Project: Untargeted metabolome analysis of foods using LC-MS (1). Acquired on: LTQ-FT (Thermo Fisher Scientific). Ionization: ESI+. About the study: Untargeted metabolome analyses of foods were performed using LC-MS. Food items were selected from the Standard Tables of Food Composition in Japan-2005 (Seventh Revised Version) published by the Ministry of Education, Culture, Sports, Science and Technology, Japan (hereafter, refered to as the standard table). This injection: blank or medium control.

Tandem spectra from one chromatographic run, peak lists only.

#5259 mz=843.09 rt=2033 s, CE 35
	399.59   3969
	608.46   5156
	759.93   5986
	781.47   2815
	843.48   9999

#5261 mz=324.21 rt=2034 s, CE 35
	212.17   373
	268.15   9999

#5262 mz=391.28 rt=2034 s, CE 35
	120.65   499
	148.97   9726
	150.14   8608
	166.94   4353
	167.85   2379
	173.44   1188
	258.50   415
	260.16   2815
	260.97   3684
	261.81   2690
	266.38   762
	279.07   9867
	279.98   9999
	310.91   499
	343.67   1186
	350.94   1175
	356.38   2651
	359.73   773
	374.83   6279

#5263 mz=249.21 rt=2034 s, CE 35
	100.65   650
	114.63   2175
	116.88   948
	136.04   361
	155.78   330
	159.05   895
	172.87   9999
	175.01   1059
	202.94   474
	208.91   236
	230.91   2214

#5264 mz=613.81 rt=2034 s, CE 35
	283.19   9999
	456.34   3513
	536.53   3498

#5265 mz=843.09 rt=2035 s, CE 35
	660.42   9999

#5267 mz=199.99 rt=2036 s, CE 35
	83.15   256
	158.91   9999
	176.52   262
	177.13   428
	177.88   251
	181.09   616
	181.85   205

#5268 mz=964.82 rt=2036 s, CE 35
	369.76   4111
	778.68   9999
	885.09   4143
	917.88   5722

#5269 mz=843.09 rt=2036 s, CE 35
	772.54   9999
	795.40   6977
	816.81   9301

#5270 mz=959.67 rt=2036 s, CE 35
	270.56   9999
	687.30   9989

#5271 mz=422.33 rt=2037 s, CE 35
	121.58   930
	260.67   267
	267.14   307
	279.84   217
	286.23   334
	333.10   502
	363.28   383
	365.98   718
	368.01   219
	377.32   973
	380.87   665
	390.23   687
	391.12   9999
	403.83   1669
	404.88   399
	413.18   1454

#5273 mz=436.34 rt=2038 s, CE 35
	148.86   582
	167.11   595
	211.16   588
	265.11   732
	269.13   392
	296.30   455
	314.23   362
	336.19   672
	372.56   289
	390.57   5639
	391.26   9999
	392.91   299
	394.65   572
	400.04   964
	404.87   669

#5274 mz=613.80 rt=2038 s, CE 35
	263.35   3117
	308.46   2849
	333.18   5175
	499.91   9999
	590.39   2678

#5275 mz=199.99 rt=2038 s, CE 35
	111.93   635
	130.12   342
	158.87   9999
	164.27   300
	181.99   406

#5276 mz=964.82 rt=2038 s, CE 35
	839.66   9999

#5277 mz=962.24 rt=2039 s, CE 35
	907.41   9999
	934.91   2966

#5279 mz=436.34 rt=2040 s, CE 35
	260.78   307
	279.09   390
	331.88   296
	389.85   606
	390.95   9999
	391.62   340
	399.94   444
	419.40   946

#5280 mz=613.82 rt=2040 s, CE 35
	509.28   3828
	523.16   1467
	577.06   2912
	595.52   9999

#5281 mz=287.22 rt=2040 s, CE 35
	160.77   4128
	172.39   3327
	198.95   8417
	213.09   3537
	217.14   3452
	224.96   5161
	226.06   1142
	230.92   2483
	241.20   1970
	242.27   1688
	245.03   2773
	267.04   1396
	269.12   9999
	270.41   6616
	277.54   4951

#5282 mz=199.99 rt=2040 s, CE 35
	98.04   220
	158.92   9999
	181.19   294

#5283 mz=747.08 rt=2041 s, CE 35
	338.10   1990
	518.46   5307
	539.18   4990
	639.22   2444
	707.04   9999
	729.34   2129
	737.74   6425
	747.31   8822

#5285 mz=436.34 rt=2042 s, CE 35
	149.17   2778
	321.75   3340
	374.36   4204
	390.91   9999
	419.42   1020

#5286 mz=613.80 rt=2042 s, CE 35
	258.89   1454
	518.09   9999

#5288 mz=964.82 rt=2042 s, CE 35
	282.47   9999

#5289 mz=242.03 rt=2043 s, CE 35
	178.00   669
	200.94   9999
	210.42   909
	218.64   1636
	224.31   3051

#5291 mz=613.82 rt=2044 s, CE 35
	219.95   4777
	407.71   6059
	521.54   5439
	596.99   6791
	604.91   9999

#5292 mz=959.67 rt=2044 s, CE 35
	822.76   2291
	942.36   9999

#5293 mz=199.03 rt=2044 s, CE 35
	68.85   619
	83.07   2184
	84.00   1050
	85.07   698
	96.93   3337
	97.98   531
	106.92   727
	110.93   746
	113.95   911
	118.88   674
	120.95   1551
	122.24   702
	136.98   1085
	139.10   804
	140.03   417
	154.35   481
	156.33   1570
	157.79   9999
	163.05   671
	164.13   565
	180.10   1463
	181.11   6044

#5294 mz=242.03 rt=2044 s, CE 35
	108.04   238
	113.12   551
	186.03   206
	198.31   307
	200.83   9999
	206.27   342
	209.95   1654
	213.96   665
	218.89   259
	224.12   1543

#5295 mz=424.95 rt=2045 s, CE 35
	197.14   4995
	357.85   4348
	406.99   9999
